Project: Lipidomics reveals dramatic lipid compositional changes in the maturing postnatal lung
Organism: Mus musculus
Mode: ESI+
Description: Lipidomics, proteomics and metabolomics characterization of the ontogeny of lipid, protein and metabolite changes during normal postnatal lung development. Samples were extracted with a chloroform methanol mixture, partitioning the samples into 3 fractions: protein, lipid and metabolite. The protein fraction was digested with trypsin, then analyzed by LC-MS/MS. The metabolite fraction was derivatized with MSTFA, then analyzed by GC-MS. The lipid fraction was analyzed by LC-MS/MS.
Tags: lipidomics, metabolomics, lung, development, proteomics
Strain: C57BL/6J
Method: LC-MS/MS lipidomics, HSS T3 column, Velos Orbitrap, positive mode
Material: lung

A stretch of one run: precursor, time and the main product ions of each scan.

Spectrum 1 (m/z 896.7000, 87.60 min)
strong (>30%): 879.770 837.635 599.542 184.018
medium (5-30%): 879.150 861.724 838.767 836.669 811.660 713.711 712.723 623.551 601.481 597.472 577.515 575.620 551.556

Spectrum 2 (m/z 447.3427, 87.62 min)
strong (>30%): 307.106 289.031 141.018
medium (5-30%): 99.042 85.115
weak (<5%): 148.974

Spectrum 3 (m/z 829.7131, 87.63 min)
strong (>30%): 184.044
medium (5-30%): 811.793 770.605 769.552 688.692
weak (<5%): 771.721

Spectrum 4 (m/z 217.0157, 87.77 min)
strong (>30%): 199.169 157.916
medium (5-30%): 200.060 189.159 176.115 175.180 173.134 171.080 161.188 157.106 155.148
weak (<5%): 158.964 146.968 143.128 129.035

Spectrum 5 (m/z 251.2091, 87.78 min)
strong (>30%): 234.132 233.163 194.134 193.175 191.104 154.180 139.137
medium (5-30%): 217.159 209.124 208.117 205.103 195.224 192.176 180.079 179.169 153.110 141.127 138.176 135.110 124.035 123.136
weak (<5%): 187.059 175.117 165.112

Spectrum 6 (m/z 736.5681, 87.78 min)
strong (>30%): 184.072
medium (5-30%): 186.076 185.075

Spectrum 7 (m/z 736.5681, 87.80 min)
strong (>30%): 183.975
medium (5-30%): 719.501 718.527 663.585 185.971 184.999
weak (<5%): 701.487 552.566

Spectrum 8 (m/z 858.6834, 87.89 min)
strong (>30%): 183.993
medium (5-30%): 841.672 840.784 799.539 798.480 602.534
weak (<5%): 717.810

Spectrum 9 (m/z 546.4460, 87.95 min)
strong (>30%): 529.435 528.427 447.277
medium (5-30%): 530.387 527.453 511.275 510.447 505.105 488.327 487.359 486.280 473.283 471.331 469.164 448.954 383.163 353.182 341.212 327.063 295.037 177.172 156.131
weak (<5%): 461.293 267.150

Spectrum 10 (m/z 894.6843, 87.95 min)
strong (>30%): 711.620 184.072 146.981
medium (5-30%): 835.611 689.638

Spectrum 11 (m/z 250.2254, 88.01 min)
strong (>30%): 193.118 190.087 179.154 178.136 153.084 138.073
medium (5-30%): 233.162 232.188 208.146 166.127 140.118 138.852
weak (<5%): 207.245 190.986 152.090

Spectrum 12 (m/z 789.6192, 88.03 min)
strong (>30%): 183.975
medium (5-30%): 772.608 771.707 747.511 731.576 730.573 729.639 649.536 648.626 184.938
weak (<5%): 746.521 186.026

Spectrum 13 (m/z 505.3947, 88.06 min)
strong (>30%): 487.441
medium (5-30%): 488.451 466.883 461.268 447.403 446.426 445.404 431.311 429.245 421.202 417.278 359.003 343.324 337.243 319.352 283.161 174.175
weak (<5%): 459.350 379.138 357.050

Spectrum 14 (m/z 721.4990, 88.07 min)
strong (>30%): 703.501 661.503 597.552 183.964
medium (5-30%): 704.599 687.541 685.628 667.235 664.182 647.375 636.510 633.443 627.728 600.884 591.351 575.477 551.540 538.806 537.490 531.390 511.359 483.428 465.413 429.346 333.362 313.288 185.049
weak (<5%): 649.343 617.670 595.671 497.261 485.227 479.337 477.485 449.298 439.401

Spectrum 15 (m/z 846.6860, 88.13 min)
strong (>30%): 184.007
medium (5-30%): 829.760 601.621 575.482 573.514 549.530 547.564
weak (<5%): 828.706

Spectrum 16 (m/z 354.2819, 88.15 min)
strong (>30%): 337.204 175.062 103.057
medium (5-30%): 336.210

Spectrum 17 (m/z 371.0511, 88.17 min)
strong (>30%): 355.061 353.126 328.935 259.124
medium (5-30%): 354.127 313.258 310.878 294.988 283.167 253.035 241.087 194.977 147.065 129.073
weak (<5%): 343.157 286.924

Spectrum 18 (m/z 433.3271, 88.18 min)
strong (>30%): 98.984
medium (5-30%): 210.948 208.951 149.022

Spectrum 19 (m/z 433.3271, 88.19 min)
strong (>30%): 322.847 320.874 289.160 275.054 141.056 127.075
medium (5-30%): 424.977 416.325 415.289 376.337 375.359 373.254 323.987 321.921 318.990 307.238 293.153 288.353 239.039 210.954 208.986 149.017 99.124
weak (<5%): 391.184 359.238 345.188 313.238

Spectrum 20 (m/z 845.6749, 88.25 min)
strong (>30%): 183.983
medium (5-30%): 828.791 827.709 785.638 184.963

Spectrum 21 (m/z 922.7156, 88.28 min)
strong (>30%): 837.694
medium (5-30%): 905.737 904.775 863.736 686.523 649.647 601.598 577.579
weak (<5%): 838.648 575.563

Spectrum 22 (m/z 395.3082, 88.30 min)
strong (>30%): 377.221 335.168
medium (5-30%): 378.137 363.256 359.313 349.299 337.122 336.079 331.285 323.156 321.145 307.202 299.152 271.143 251.064 225.130 223.103 209.090 123.068
weak (<5%): 354.109 353.275 341.191 339.113 297.102 283.075 277.081 179.196 165.212 137.128

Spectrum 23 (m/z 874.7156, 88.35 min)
strong (>30%): 857.772 601.525 577.531 575.502 183.978
medium (5-30%): 856.939 839.860 603.609 576.611 185.064
weak (<5%): 573.543

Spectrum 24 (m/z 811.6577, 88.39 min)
strong (>30%): 753.575 752.525 183.979
medium (5-30%): 793.669 751.616 628.569 618.056 538.599 185.047
weak (<5%): 794.637 670.728 629.744

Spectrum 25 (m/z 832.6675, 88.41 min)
strong (>30%): 773.437 183.936
medium (5-30%): 814.834 774.495 691.677 649.605 576.595 355.059
weak (<5%): 594.446

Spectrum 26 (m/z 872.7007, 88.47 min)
strong (>30%): 855.735 183.962
medium (5-30%): 601.615 599.545 575.467 573.482
weak (<5%): 577.592

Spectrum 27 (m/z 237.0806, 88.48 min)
strong (>30%): 196.038 195.035 117.971 116.967
medium (5-30%): 178.121
weak (<5%): 134.978

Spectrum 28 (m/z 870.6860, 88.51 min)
strong (>30%): 184.006
medium (5-30%): 853.722 811.588 687.668 599.562 597.541 575.565 573.629

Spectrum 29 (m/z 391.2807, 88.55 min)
strong (>30%): 279.069 148.927
medium (5-30%): 373.290 261.026 166.921 113.038

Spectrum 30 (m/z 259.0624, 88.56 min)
strong (>30%): 259.063
medium (5-30%): 217.016 156.959 114.913
weak (<5%): 242.187 216.147 202.158 199.120 188.142 180.232 175.111 172.953

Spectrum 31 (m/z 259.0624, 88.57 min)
strong (>30%): 242.119 241.104 217.099 216.076 202.115 199.102
medium (5-30%): 242.931 231.223 227.132 225.205 224.099 215.089 214.047 211.253 203.046 201.233 185.178 181.078 176.895 175.162 172.117 171.001 169.081 167.161 161.052 156.850 153.003 150.984 145.088 109.050
weak (<5%): 163.181 147.111 141.036 137.112 85.096 84.088

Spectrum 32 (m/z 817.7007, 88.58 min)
strong (>30%): 183.968
medium (5-30%): 799.761 184.950
weak (<5%): 186.006

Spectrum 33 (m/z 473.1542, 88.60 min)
strong (>30%): 237.081 195.034
medium (5-30%): 417.216 361.152 116.967 103.075
weak (<5%): 267.117

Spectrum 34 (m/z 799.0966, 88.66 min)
strong (>30%): 781.647 756.546 755.624 740.564 739.684 184.046
medium (5-30%): 780.677 741.593 738.883 675.603 669.582 658.570 657.690 615.784 605.082 571.539 429.104
weak (<5%): 790.016 667.355 593.682 525.485 414.371 308.218

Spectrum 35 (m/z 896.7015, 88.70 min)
strong (>30%): 879.722 837.619 599.601
medium (5-30%): 878.848 861.822 838.602 836.545 811.692 713.665 623.526 601.505 597.570 577.602 575.604 551.563 183.986
weak (<5%): 711.830

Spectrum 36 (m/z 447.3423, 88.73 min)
strong (>30%): 289.037 141.082
medium (5-30%): 307.144 148.963 99.101 85.064

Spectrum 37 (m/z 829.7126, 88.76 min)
strong (>30%): 811.725 184.006
medium (5-30%): 829.716 771.570 770.465
weak (<5%): 812.531 769.673 688.771

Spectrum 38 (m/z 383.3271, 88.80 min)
strong (>30%): 383.330 365.264 247.182
medium (5-30%): 366.193 327.165 326.333 325.262 323.122 309.063 271.254 269.185 257.220 253.159 251.156 239.125 211.172 191.135 163.059 161.097 135.158 123.139
weak (<5%): 367.266 339.175 328.132 273.269 267.215 243.273 201.226 195.048 137.062

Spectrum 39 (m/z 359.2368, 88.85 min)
strong (>30%): 342.211 341.179 299.194
medium (5-30%): 343.142 331.308 317.084 316.105 315.260 313.240 311.198 307.183 303.171 302.103 301.232 300.149 297.323 287.175 274.177 271.187 267.251 263.051 260.214 257.193 255.101 229.204 225.139 224.109 211.056 201.123 197.046 185.027 177.099 171.167 170.040 165.070 136.955

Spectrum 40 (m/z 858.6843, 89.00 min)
strong (>30%): 183.979
medium (5-30%): 840.630 799.540 798.664
weak (<5%): 602.496
